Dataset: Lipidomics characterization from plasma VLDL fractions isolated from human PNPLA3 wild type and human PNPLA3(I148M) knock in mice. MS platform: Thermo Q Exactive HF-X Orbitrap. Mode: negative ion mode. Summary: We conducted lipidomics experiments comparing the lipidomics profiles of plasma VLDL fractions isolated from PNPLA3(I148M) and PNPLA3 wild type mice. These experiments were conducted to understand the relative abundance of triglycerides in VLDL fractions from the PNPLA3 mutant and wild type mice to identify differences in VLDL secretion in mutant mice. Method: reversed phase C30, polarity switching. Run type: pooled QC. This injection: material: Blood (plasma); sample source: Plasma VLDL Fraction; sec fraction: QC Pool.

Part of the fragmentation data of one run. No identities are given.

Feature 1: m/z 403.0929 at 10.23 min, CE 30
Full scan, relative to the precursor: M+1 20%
64.018	5
94.992	4
100.932	63
102.887	4
115.920	100
116.928	5
142.036	4
148.194	4
158.975	80
173.085	4
181.922	4
198.864	5
221.989	9
222.005	16
390.682	5

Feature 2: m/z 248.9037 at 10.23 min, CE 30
248.943	1
248.949	1
248.973	100
249.004	1

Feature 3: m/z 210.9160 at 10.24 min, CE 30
112.984	11
115.920	4
116.896	7
116.929	100
167.107	2
178.858	5
210.916	63

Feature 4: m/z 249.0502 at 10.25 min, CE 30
248.901	1
248.943	1
248.973	100
249.004	1

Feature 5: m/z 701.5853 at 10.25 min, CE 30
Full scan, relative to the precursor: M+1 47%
79.040	84
115.920	92
116.931	74
206.222	88
230.260	87
232.838	94
272.163	86
404.972	100
425.461	83
475.262	85
591.443	86

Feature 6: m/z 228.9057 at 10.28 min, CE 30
68.995	26
102.928	4
112.985	100
196.916	67
228.906	34

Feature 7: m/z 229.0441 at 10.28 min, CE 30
68.995	27
102.928	3
112.985	100
182.988	2
196.916	61

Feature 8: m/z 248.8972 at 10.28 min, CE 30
248.901	1
248.943	1
248.949	1
248.973	100
248.997	1
249.004	1

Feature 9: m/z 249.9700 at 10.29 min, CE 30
103.919	100
160.990	75

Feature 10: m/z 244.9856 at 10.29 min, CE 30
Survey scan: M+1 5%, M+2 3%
112.985	2
116.927	3
118.923	46
180.989	100

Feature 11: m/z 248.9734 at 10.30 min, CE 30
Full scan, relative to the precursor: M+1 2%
248.943	1
248.973	100
249.004	1

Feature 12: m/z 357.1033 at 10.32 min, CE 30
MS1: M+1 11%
68.994	22
112.985	100
223.084	2

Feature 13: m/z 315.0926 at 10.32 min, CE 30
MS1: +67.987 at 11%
63.941	3
68.995	27
95.934	3
98.108	3
100.932	3
112.985	100
144.887	3
200.116	3
220.876	3
223.080	15
288.283	4
292.924	3
312.681	3

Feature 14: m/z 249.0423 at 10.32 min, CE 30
248.943	1
248.949	1
248.973	100
248.997	1

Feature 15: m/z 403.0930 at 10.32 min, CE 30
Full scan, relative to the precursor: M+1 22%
100.932	58
111.038	4
115.920	100
158.975	63
189.861	4
206.918	4
221.998	22
226.093	4
373.996	4
384.462	4

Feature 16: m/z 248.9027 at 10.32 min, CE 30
248.950	1
248.973	100
249.004	1
249.046	1

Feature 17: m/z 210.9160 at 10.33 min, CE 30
100.934	2
112.985	8
115.920	3
116.896	2
116.929	100
167.107	2
210.916	65

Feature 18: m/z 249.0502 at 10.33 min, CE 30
248.901	1
248.973	100
249.004	1

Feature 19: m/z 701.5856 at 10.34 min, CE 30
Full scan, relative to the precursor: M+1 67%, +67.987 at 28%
63.948	26
65.931	28
90.914	24
100.933	26
123.839	25
144.165	23
221.780	100
257.838	25
274.316	23
282.188	25
325.888	23
359.039	24
418.950	23
454.207	26
512.619	25

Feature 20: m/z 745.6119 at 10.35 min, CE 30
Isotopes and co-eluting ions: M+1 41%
63.050	64
95.018	60
177.828	61
205.141	72
224.760	100
307.798	65
342.793	62
507.197	70
623.347	70

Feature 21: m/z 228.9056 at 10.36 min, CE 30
68.994	27
102.928	4
112.985	100
196.916	69
228.906	34

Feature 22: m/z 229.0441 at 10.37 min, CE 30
68.994	27
102.928	4
112.985	100
196.916	67

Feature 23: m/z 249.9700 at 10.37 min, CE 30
103.919	100
160.990	60

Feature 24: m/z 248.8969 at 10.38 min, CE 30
248.973	100
249.004	1

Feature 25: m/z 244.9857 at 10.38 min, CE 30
118.923	41
180.989	100

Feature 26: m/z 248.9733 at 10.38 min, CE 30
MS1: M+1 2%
248.943	1
248.973	100
249.004	1
249.045	1

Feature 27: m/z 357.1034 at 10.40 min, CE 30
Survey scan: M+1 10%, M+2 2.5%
68.994	24
112.984	100
121.029	2
223.082	2
223.095	3

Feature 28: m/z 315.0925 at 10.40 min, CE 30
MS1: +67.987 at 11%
54.897	3
64.046	2
68.995	23
112.985	100
119.118	3
157.875	3
299.275	2

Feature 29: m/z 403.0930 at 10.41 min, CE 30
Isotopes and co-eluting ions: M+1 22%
64.089	5
100.932	75
112.985	6
115.920	100
116.927	4
136.865	4
143.869	4
145.144	4
158.975	63
164.983	4
217.799	4
221.992	17
222.006	13
275.796	4
292.142	4
338.894	5

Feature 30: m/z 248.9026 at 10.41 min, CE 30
248.898	1
248.973	100
249.004	1

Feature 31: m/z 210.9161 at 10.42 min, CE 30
112.984	10
116.896	3
116.929	100
178.858	6
210.916	73

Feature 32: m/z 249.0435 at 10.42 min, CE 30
248.901	1
248.943	1
248.949	1
248.973	100
248.997	1

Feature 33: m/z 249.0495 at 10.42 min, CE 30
248.901	1
248.950	1
248.973	100
249.004	1

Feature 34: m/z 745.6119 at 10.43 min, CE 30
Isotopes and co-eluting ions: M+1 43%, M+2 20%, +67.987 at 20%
65.939	97
88.043	83
103.036	89
375.311	100
496.868	89
540.803	89

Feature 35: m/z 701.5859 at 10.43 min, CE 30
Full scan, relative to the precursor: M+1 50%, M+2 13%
166.006	92
245.925	84
295.151	93
339.323	99
383.283	91
397.008	97
487.364	100
672.634	99
679.199	90

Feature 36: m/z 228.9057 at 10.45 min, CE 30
68.995	26
102.928	4
112.985	100
196.916	64
228.906	33

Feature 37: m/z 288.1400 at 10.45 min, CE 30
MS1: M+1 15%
144.192	15
230.166	15
245.085	100
274.788	16

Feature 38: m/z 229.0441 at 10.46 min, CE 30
68.994	27
102.928	4
112.985	100
196.916	64

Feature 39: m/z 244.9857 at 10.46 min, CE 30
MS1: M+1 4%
112.984	2
116.928	2
118.923	36
180.989	100

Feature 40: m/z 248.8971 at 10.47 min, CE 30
248.943	1
248.949	1
248.973	100
249.004	1

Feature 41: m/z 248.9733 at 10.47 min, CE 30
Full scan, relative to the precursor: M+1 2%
248.943	1
248.973	100
248.997	1
249.004	1

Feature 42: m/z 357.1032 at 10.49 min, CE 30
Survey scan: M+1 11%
68.995	22
112.985	100
223.087	4

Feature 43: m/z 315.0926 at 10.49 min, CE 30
53.956	3
68.995	22
100.997	3
112.985	100
116.928	3
223.067	3
223.081	9
255.063	3
270.875	3
296.695	3

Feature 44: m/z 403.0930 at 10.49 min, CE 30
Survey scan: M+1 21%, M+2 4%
86.945	4
100.933	71
111.151	4
115.920	100
143.967	4
158.975	69
222.004	6
231.091	4
389.376	4

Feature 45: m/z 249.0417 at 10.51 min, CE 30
248.943	1
248.949	1
248.973	100
249.004	1
249.043	1

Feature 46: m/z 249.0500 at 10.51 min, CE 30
248.943	1
248.973	100
249.004	1
249.044	1

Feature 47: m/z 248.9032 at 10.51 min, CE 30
248.943	1
248.949	1
248.973	100
248.997	1
249.004	1
249.045	1

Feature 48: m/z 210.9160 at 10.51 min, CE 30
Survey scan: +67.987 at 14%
66.963	2
99.924	3
112.984	9
115.920	5
116.929	100
167.106	3
178.858	2
210.916	75

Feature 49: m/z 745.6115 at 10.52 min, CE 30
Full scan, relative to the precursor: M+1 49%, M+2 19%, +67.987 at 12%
64.951	34
65.886	41
78.958	42
168.042	100
230.200	38
233.956	41
383.360	49
622.666	44

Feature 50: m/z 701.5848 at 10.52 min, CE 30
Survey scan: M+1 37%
80.977	71
84.987	81
199.921	84
325.300	84
338.935	80
347.402	79
362.926	75
527.418	85
570.896	100
687.836	82

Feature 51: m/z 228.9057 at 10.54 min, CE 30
68.994	28
102.928	4
112.984	100
196.916	64
228.906	35
